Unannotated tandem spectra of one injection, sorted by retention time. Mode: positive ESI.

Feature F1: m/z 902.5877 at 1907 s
# m/z Height
283.304 100
311.342 20
313.672 7
327.311 10
353.378 5
459.444 8
526.367 6
550.285 7
568.260 6
603.708 64
621.320 24
659.763 8
708.810 7
724.561 7
741.694 11
797.875 7
839.956 14
846.420 12
874.140 10
884.828 15
885.938 20
893.148 7

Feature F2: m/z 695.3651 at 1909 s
# m/z Height
205.036 13
357.342 8
369.308 10
439.251 16
454.222 16
467.396 20
477.169 22
537.278 24
583.268 7
590.582 13
591.718 8
607.605 27
613.782 7
635.445 5
637.470 20
639.487 100
640.579 22
649.891 13
661.395 10
673.884 18
677.857 37

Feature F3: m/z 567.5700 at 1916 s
# m/z Height
156.104 4
179.113 9
181.078 5
282.249 21
285.304 34
286.358 6
337.356 14
393.071 9
436.317 7
455.409 6
469.287 8
479.542 7
494.515 7
495.705 7
507.427 9
511.191 100
529.318 16
535.465 8
549.572 17
550.471 30
553.062 17
558.345 9

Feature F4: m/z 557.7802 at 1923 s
# m/z Height
169.110 16
223.188 12
253.172 15
264.240 12
276.218 20
293.251 11
313.199 17
413.137 9
419.382 10
424.429 12
440.455 10
449.441 10
454.186 25
486.201 14
501.209 36
505.582 28
518.849 19
522.783 64
529.526 15
539.436 32
540.645 100
541.640 26

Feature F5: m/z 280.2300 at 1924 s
# m/z Height
128.104 5
135.087 3
151.087 4
156.133 3
167.185 2
170.197 3
182.218 3
198.255 3
221.169 8
237.181 3
245.245 43
252.125 2
263.215 100

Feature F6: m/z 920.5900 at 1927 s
# m/z Height
581.411 3
582.314 7
583.368 7
637.418 24
638.406 94
639.411 100

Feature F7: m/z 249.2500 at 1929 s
# m/z Height
105.909 3
114.933 3
136.121 10
150.137 6
151.141 5
156.116 3
161.212 3
164.154 4
178.168 3
182.946 3
183.991 3
204.073 3
249.252 100

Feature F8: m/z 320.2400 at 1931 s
# m/z Height
91.995 31
121.045 28
187.872 26
216.847 26
264.052 100
318.215 37

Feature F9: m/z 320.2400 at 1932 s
# m/z Height
85.090 10
130.994 25
146.993 8
151.107 16
152.132 11
164.987 8
205.154 9
217.774 19
223.135 7
236.273 18
249.279 8
260.099 16
263.091 44
264.096 100
276.321 32
285.352 7
292.185 11
302.378 67
303.319 67
311.170 11
317.955 7

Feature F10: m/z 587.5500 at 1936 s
# m/z Height
284.926 12
306.094 15
307.309 12
312.338 9
370.284 38
390.364 10
413.382 10
446.085 22
446.894 26
447.504 26
506.374 18
514.374 10
527.251 39
531.395 10
544.700 12
553.317 11
569.605 100
570.533 64
571.233 10
572.447 29
573.229 12
578.143 17

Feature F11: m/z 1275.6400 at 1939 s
# m/z Height
393.089 2
469.285 3
525.531 12
526.395 11
527.280 4
581.309 27
582.308 42
583.335 30
584.344 2
637.358 64
638.354 100
639.405 66
640.541 2
1253.310 3

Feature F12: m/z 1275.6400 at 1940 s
# m/z Height
470.459 2
525.283 11
526.236 9
527.277 9
581.466 30
582.362 28
583.270 22
637.357 42
638.369 100
639.474 46
957.577 4
981.567 4
1189.889 6
1247.211 2
1257.376 3

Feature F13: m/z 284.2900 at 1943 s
# m/z Height
164.063 3
165.204 2
179.148 3
213.259 2
228.206 2
247.267 5
248.195 6
249.218 49
266.319 11
267.217 100

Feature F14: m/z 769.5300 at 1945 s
# m/z Height
375.159 7
376.280 5
431.274 22
432.217 15
486.415 5
487.400 62
488.322 100
619.563 2
627.786 29
628.608 87
629.514 5
637.278 5

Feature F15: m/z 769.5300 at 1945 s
# m/z Height
369.258 2
375.301 5
376.244 6
431.269 15
432.213 19
487.336 71
488.306 100
489.205 3
619.597 3
627.783 36
628.594 97
629.488 6
637.307 5
638.411 2
751.468 2

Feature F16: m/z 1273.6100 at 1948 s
# m/z Height
469.250 4
525.253 15
581.390 50
637.333 100
638.057 5

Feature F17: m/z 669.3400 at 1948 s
# m/z Height
181.028 3
245.096 3
283.112 4
313.123 9
339.175 2
369.187 53
557.212 25
613.275 97
669.339 100

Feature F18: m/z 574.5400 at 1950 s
# m/z Height
293.267 44
293.768 4
302.272 20
311.278 2
433.904 100
434.406 12
442.909 15

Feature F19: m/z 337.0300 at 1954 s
# m/z Height
83.085 71
141.057 52
147.178 11
150.181 7
151.050 17
157.095 7
159.163 34
163.068 100
175.062 41
181.046 12
193.137 7
211.114 13
221.149 12
227.195 26
239.056 55
254.982 38
257.245 21
302.337 16
307.111 13
318.364 10
319.315 94
320.337 30

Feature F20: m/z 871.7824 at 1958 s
# m/z Height
220.146 13
311.359 100
443.349 14
453.280 22
523.432 14
543.293 13
545.341 20
552.829 29
574.460 19
638.309 17
655.031 19
665.342 16
686.503 26
692.398 15
698.781 15
732.029 26
778.522 29
815.661 58
816.504 15
833.278 16
853.595 13
854.672 28

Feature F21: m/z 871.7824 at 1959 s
# m/z Height
311.282 50
538.657 19
552.612 26
575.077 16
589.614 26
590.531 44
599.567 15
615.421 34
637.401 33
642.534 17
715.976 21
726.230 13
731.572 100
738.469 13
777.726 51
815.625 15
824.136 13
847.907 15
849.819 16
853.665 93
854.452 40
863.099 18

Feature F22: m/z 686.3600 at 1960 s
# m/z Height
304.315 7
343.239 16
364.001 5
405.256 20
413.255 6
429.148 13
430.519 11
431.259 21
467.709 5
472.377 5
481.351 7
496.273 6
518.067 5
522.420 8
545.865 14
571.654 9
630.488 12
637.344 8
651.680 6
664.825 6
668.500 41
669.674 100

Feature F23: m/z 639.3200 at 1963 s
# m/z Height
394.090 3
395.093 3
526.188 6
527.192 15
582.252 21
583.254 100
639.318 47

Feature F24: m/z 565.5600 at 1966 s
# m/z Height
282.307 47
283.332 100
284.344 48
509.321 2

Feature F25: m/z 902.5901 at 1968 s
# m/z Height
215.217 16
311.216 33
417.224 31
602.695 20
603.300 8
604.766 44
605.875 9
621.528 61
622.504 100
659.542 8
682.368 16
704.744 32
884.406 10
886.709 22
887.864 26

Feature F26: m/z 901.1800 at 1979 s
# m/z Height
355.297 63
393.156 21
474.312 40
512.344 52
583.488 100
591.374 53
603.699 28
689.294 50
773.242 33
785.566 30
799.344 21
843.040 73
845.574 69
865.433 34
873.567 49
882.876 43
884.109 99
892.833 86

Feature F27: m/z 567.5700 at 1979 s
# m/z Height
99.857 5
105.114 6
117.856 6
176.935 6
232.205 7
250.987 30
457.156 100
469.464 8
477.732 6

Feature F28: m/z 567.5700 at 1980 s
# m/z Height
181.168 3
282.351 5
283.213 4
285.341 7
286.276 3
296.896 3
309.707 3
310.700 3
385.994 4
393.286 3
455.207 3
457.188 100
458.148 3
495.604 3
507.404 4
510.432 3
511.362 11
520.523 3
529.373 14
535.777 4
549.409 17
550.557 3

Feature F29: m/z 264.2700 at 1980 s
# m/z Height
83.110 4
95.114 5
111.134 5
123.148 8
125.157 12
127.166 5
137.086 10
139.102 2
141.143 10
149.120 13
165.048 5
182.088 3
195.222 3
205.149 3
246.253 5
247.229 100

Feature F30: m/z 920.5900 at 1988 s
# m/z Height
583.468 3
637.367 26
638.389 91
639.375 100

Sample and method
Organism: Mus musculus
Instrument: LTQ Orbitrap Velos
Preparation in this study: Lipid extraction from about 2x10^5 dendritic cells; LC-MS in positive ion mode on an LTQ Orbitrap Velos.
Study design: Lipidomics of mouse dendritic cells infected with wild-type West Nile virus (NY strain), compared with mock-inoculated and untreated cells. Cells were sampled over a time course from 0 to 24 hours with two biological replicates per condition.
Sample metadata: material: dendritic cells; time: 0 h; method: lipidomics, positive mode, LTQ Orbitrap Velos; treatment: untreated
Title: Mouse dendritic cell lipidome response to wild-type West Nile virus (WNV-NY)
